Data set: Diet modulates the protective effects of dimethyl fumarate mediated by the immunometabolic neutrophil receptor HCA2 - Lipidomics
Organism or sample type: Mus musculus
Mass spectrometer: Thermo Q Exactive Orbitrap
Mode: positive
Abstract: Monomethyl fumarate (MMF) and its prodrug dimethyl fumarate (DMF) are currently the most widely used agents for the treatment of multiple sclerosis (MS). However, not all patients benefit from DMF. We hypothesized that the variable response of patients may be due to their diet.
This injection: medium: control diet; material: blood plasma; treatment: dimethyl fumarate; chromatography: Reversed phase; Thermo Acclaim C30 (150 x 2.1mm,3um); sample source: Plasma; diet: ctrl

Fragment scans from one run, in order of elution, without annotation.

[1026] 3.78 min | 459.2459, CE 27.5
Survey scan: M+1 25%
459.2494  100
397.7068  23
313.2747  28
146.9824  43
91.9522  73

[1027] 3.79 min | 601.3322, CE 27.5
516.2244  12
341.3057  27
184.0744  100
169.0069  11
123.1169  11
91.9535  36
76.8925  12

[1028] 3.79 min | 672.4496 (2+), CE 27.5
983.0692  10
613.3488  59
489.3565  100
436.3597  8
309.2808  50
184.0739  27
146.9822  18
144.3779  7
133.0865  28

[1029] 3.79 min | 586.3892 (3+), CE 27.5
1703.3574  71
1676.7561  65
518.3237  74
459.2488  100
406.7532  54
352.2434  49
299.9522  47
221.3647  43
153.6402  36
149.7139  36

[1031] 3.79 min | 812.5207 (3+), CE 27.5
1916.3429  50
1021.3352  41
311.2962  100
227.2769  30
184.0740  29
177.1130  25
176.7076  24

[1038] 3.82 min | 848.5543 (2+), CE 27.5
700.6001  5
520.4425  4
310.2828  7
309.2796  100
283.1782  5
275.5984  4
239.1497  6
177.1122  13
155.0709  3
137.0599  4
133.0864  38
131.0699  3

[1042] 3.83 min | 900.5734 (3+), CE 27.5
2298.2048  32
2095.1382  33
1816.5005  31
1749.2833  27
1652.1272  31
760.0836  26
546.3546  28
487.2849  25
332.5126  20
312.2992  24
311.2962  100
307.8447  17
265.7034  17
229.2802  18

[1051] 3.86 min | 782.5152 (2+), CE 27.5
1071.4100  6
877.5949  6
768.1434  6
559.4130  6
463.2638  5
451.2157  5
432.3820  5
351.8546  5
311.2950  5
310.2807  6
309.3148  6
309.2794  100
290.1669  5
287.1487  6
281.4520  6
274.0163  4
246.0238  4
198.0728  4
186.8195  3
184.0734  18
177.1122  12
133.0864  36

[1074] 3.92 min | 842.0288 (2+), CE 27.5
1015.1696  62
723.0957  73
480.1186  54
446.8481  53
311.2962  65
309.2787  68
283.2658  53
280.3398  50
235.2728  53
227.8282  43
175.0803  45
159.5565  40
148.2340  44
140.4718  32
133.0858  100

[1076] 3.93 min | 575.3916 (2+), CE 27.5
1102.9496  31
919.8275  27
894.3328  28
590.5434  30
536.6302  27
350.6089  26
309.2794  94
259.2098  26
184.0742  100
106.0573  25
104.1074  62
91.9493  54

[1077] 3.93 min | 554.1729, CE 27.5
455.4186  27
184.0740  41
168.1529  24
148.0664  23
141.9590  24
133.1683  24
104.1136  24
104.1074  100
91.9536  45
83.1195  23

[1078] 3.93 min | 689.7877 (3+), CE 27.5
1197.8358  20
901.0156  20
547.5071  18
383.5723  18
311.2948  100
307.9980  17
236.0888  14
223.6815  16
201.5834  13
188.0509  13
185.0759  12
184.0734  24
180.6192  13
158.4129  12

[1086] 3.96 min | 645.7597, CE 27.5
355.7042  39
298.9100  39
246.2112  41
191.1238  39
133.0867  43
91.9546  70
91.9494  100
89.0601  93
65.9211  31

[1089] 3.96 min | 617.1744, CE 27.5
617.1833  100
604.7010  15
558.1700  20
496.7577  14
470.4339  20
394.9454  16
221.0304  16
91.9505  45
64.0440  12
54.8952  12

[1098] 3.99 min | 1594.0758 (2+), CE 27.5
1070.7234  9
1069.7219  10
627.4770  1
548.3624  1
547.3580  33
546.3549  100
539.3925  2
538.3882  5
488.2840  18
487.2809  65
341.3049  2

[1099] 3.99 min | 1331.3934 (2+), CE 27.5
1070.7255  3
1069.7216  9
547.3582  18
546.3549  100
538.3893  3
488.2845  13
487.2811  77
341.3058  2

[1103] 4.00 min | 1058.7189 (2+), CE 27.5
524.3790  74
506.3633  54
243.5672  36
188.9256  34
184.0740  100

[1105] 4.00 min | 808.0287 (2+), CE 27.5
492.4060  100
312.1628  88
274.0676  79
217.3706  87
133.0860  88
120.7784  52

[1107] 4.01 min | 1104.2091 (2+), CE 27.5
1069.7177  5
988.6032  3
975.9998  3
547.3582  23
546.3550  100
488.2852  16
487.2808  84
406.8021  2
355.8614  2
286.1471  2
283.2084  2
212.3674  1
181.4313  1
178.4586  2
171.4327  2
169.4339  1

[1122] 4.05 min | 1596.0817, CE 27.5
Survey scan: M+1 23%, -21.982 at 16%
1018.2542  7
549.3644  8
548.3615  33
547.3585  87
546.3546  72
538.3903  6
502.2112  5
496.6960  5
490.2921  14
489.2873  41
488.2849  93
487.2818  100
422.2931  6
341.3065  7
308.9030  5
192.4517  4
163.4774  4
146.9819  10
137.2901  4
136.0209  3
130.1538  3
112.1922  3

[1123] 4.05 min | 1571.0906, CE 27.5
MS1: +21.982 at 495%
1522.8445  3
546.3571  3
538.3848  2
524.4538  4
524.3729  100
524.3052  1
506.4280  2
506.3610  19
487.2823  5
298.7240  2
217.5846  1
199.3665  1
193.7294  1
184.0739  54
153.3439  1
146.6876  1
124.9997  1

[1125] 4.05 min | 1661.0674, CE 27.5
1422.9176  9
1091.4856  8
546.3536  100
488.2874  6
487.2819  76
278.3791  5
249.5069  5
173.6362  4
152.2915  4
151.1205  4
146.9816  5
143.7315  4
132.4235  4
114.1357  4

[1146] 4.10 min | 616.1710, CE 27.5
616.1783  100
557.1631  26
544.0020  10
489.2878  13
442.8473  10
191.0918  9
184.0722  8
140.8756  8
104.1076  22
91.9515  31

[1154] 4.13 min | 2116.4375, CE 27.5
1754.5671  74
546.3590  100
487.2837  100
452.3668  62
426.0194  49
266.1236  43

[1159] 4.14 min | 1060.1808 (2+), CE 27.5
1492.3958  11
1418.5798  11
867.1459  9
770.4163  10
695.9890  10
547.3588  16
546.3555  80
488.2885  20
487.2815  100
403.3864  8
398.9110  8
201.1977  6

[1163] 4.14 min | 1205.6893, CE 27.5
968.1227  9
927.1569  9
911.9215  10
902.1761  10
860.2321  9
546.3545  72
531.8361  8
487.2807  64
425.4243  9
146.9716  8
104.1074  100
91.9516  19

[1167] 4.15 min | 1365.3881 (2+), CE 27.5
1679.2883  44
1275.1064  45
589.8444  37
546.3576  100
487.2842  96
445.4107  33
430.8608  37
310.5779  31
290.6004  37
281.0102  31
263.3486  32
226.0335  31
191.8003  26

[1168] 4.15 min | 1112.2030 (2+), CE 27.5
2004.0425  38
1149.8458  36
851.6638  37
661.4094  36
546.3554  100
487.2822  75
154.5430  21

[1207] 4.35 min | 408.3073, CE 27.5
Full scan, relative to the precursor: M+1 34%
386.9796  64
378.2696  69
250.1793  81
133.0710  56
94.0264  66
91.9544  70
91.9496  91
81.0190  100

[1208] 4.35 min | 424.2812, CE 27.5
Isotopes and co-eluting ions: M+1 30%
297.7845  38
243.2347  47
170.9500  34
91.9506  100

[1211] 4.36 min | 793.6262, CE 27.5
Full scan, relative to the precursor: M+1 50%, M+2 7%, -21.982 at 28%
756.1501  46
250.1800  63
188.1709  42
133.0867  52
91.9526  100
89.0602  83
81.0187  42

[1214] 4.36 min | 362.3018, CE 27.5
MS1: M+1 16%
362.3039  100
301.0986  3
251.7242  3
104.0834  3
91.9502  7
91.8751  4

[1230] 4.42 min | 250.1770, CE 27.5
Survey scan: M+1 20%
250.1786  100
187.0155  1
116.9636  1
103.9579  1
91.9533  2
91.9480  1
77.9547  1

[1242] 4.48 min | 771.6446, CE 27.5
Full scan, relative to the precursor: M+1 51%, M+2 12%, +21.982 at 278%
643.8066  57
391.1761  50
187.9454  48
169.8803  53
166.9033  49
143.0476  43
133.0863  66
91.9519  100
89.0602  94

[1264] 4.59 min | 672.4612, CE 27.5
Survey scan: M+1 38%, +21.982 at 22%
638.3543  13
313.2745  100
219.1750  47
142.0279  10
91.9503  40
62.0604  13
52.0098  8

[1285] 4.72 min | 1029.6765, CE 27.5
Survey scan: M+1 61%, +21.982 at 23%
900.2681  2
596.0238  2
509.9348  2
327.6721  2
309.2797  2
184.0740  100
170.0487  1
162.0972  1
154.0524  2
133.0860  3
125.0007  3
91.9529  2
91.9477  2
89.0603  4
86.0971  6

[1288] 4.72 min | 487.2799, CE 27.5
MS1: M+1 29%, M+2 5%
487.2846  100
388.0171  13
341.3058  33
319.6638  13
274.7593  14
146.9825  58
96.9836  11
91.9542  17
91.9491  23
88.0545  10

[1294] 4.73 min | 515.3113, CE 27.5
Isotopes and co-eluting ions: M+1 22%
515.3141  65
424.1752  33
369.3349  43
262.2949  30
146.9825  100
124.9634  25
91.9535  66

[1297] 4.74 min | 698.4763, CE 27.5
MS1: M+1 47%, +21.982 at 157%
339.2894  100
219.1754  76
204.9174  30
195.1066  30
184.0745  26
113.0729  24
91.9513  98
89.0599  33

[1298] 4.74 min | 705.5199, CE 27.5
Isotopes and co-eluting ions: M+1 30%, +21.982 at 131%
346.3322  100
305.8263  16
219.1746  27
211.1695  19
184.0741  37
91.9510  38
89.0601  21

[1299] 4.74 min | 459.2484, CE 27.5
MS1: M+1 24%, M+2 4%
459.2488  98
135.2448  46
126.7986  44
102.1510  43
91.9507  100
80.1750  50
80.1704  42
61.0017  37
53.5942  36

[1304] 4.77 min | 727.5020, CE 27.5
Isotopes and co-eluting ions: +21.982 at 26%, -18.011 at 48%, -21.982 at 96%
668.3320  32
466.2903  100
448.2848  32
246.8490  34
91.9544  58
91.9485  64
79.0644  29
75.0183  28
67.0519  25

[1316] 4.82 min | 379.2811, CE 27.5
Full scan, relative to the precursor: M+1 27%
379.2835  100
372.8725  11
143.0675  13
91.9543  11
91.9492  17
77.0163  11

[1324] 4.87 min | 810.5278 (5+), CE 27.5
1269.1613  27
1239.3137  28
810.5262  39
751.4484  30
737.8358  24
627.4658  59
551.3787  22
325.8743  19
309.2803  100

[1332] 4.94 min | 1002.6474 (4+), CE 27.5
2383.2559  16
1858.6697  15
1603.9156  15
957.3994  14
620.3246  15
334.5725  11
310.2825  24
309.2790  100
307.2639  24

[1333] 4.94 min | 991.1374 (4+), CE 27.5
1106.8462  19
437.7608  15
324.5586  14
313.4384  14
310.2828  15
309.2789  100

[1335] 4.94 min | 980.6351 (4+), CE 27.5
2269.3052  18
1730.2394  17
1161.8109  14
1029.0658  17
698.2866  16
646.2338  19
508.3675  18
495.3845  13
452.8537  17
398.3333  14
377.6355  13
310.2833  21
309.2791  100
308.7958  10
307.2675  18
282.9176  11

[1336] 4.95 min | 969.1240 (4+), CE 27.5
2231.5190  21
1180.6334  25
1032.3937  20
682.4595  20
437.2739  17
325.5640  14
310.2855  21
309.2794  100
307.2651  25
302.8849  15
290.3384  13
284.1104  13

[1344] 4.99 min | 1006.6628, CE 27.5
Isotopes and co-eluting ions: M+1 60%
861.2944  48
635.2460  65
527.3056  53
525.2506  60
487.1980  70
471.2419  67
469.1849  66
415.1768  94
377.1981  90
349.6638  43
321.1342  100
309.2808  69
283.7202  38
204.1983  32
133.0862  62
91.9503  56
89.0601  90

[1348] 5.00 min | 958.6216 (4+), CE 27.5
3780.4719  17
1905.7858  15
1494.9515  16
1156.5416  13
769.8087  12
641.1280  14
571.7769  10
508.3314  11
383.3118  10
355.3973  11
340.2944  9
310.2834  16
309.2804  100
299.6462  8
262.7580  8

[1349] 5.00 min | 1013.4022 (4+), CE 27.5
2383.5791  18
1135.0850  14
525.2902  12
508.3545  16
385.1647  11
354.0727  11
310.2831  14
309.2803  100
300.7280  11
298.0979  10

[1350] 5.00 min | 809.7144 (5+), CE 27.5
2732.3147  37
608.8110  25
520.5024  22
519.0564  23
514.9288  24
509.9949  23
450.1024  20
309.2813  100
307.2643  20
283.2654  19

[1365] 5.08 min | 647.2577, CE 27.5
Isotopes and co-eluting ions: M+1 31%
586.4356  3
270.8502  3
232.9087  40
164.9211  100
142.9390  30
91.9507  7

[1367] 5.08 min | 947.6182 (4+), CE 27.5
3251.3699  18
2647.0879  16
1461.4835  16
860.7935  18
310.2841  27
309.2793  100
307.2632  20

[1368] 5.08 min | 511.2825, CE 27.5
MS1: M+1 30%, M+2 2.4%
480.9799  10
219.8299  10
183.7948  10
142.9391  100
116.1430  9
110.0696  9
91.9523  32
91.0122  9
85.8661  9
50.9921  7
50.9251  7

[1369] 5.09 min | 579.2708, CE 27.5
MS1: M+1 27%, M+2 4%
508.3646  7
508.1941  11
398.8871  8
184.0740  19
164.9209  100
142.9391  29
104.1074  15
91.9494  28

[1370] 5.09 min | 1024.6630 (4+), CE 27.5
1596.6388  29
1141.9313  22
571.5636  19
310.2821  30
309.2802  100
309.1396  18
301.9875  15

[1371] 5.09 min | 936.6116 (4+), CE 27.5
2792.8555  21
2176.3499  16
1243.0760  15
377.0040  11
310.2845  16
309.2797  100
307.2630  15
286.6061  10
283.1746  10

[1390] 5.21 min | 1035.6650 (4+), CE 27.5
3268.8977  23
1744.4568  20
920.7778  21
514.8924  18
406.9738  17
310.2818  16
309.2804  100
303.1251  16

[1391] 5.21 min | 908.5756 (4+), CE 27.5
2824.4092  23
1362.1052  16
1224.4916  14
908.5891  44
876.4139  16
708.4899  13
638.4913  15
581.1009  14
420.4320  12
398.5207  11
354.4938  13
323.8322  10
310.2851  21
309.2792  100
283.2641  12
265.2558  11
252.9502  10

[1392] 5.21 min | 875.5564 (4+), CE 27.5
1279.5179  19
450.9070  17
373.9947  15
310.2828  27
309.2792  100
299.3668  17
283.2636  17
280.5723  14

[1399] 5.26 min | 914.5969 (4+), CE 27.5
1990.9117  12
1886.9110  12
1597.5603  16
862.8864  12
843.8825  10
675.7411  10
597.0757  12
508.3634  9
415.8003  9
346.1291  9
345.2660  8
336.6028  8
309.2793  100
284.9953  8

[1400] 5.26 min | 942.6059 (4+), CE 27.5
2066.1121  8
1808.4468  10
1696.4553  8
942.6100  100
695.7880  7
508.3419  7
310.2830  7
309.2809  38
283.3879  5
259.9066  6
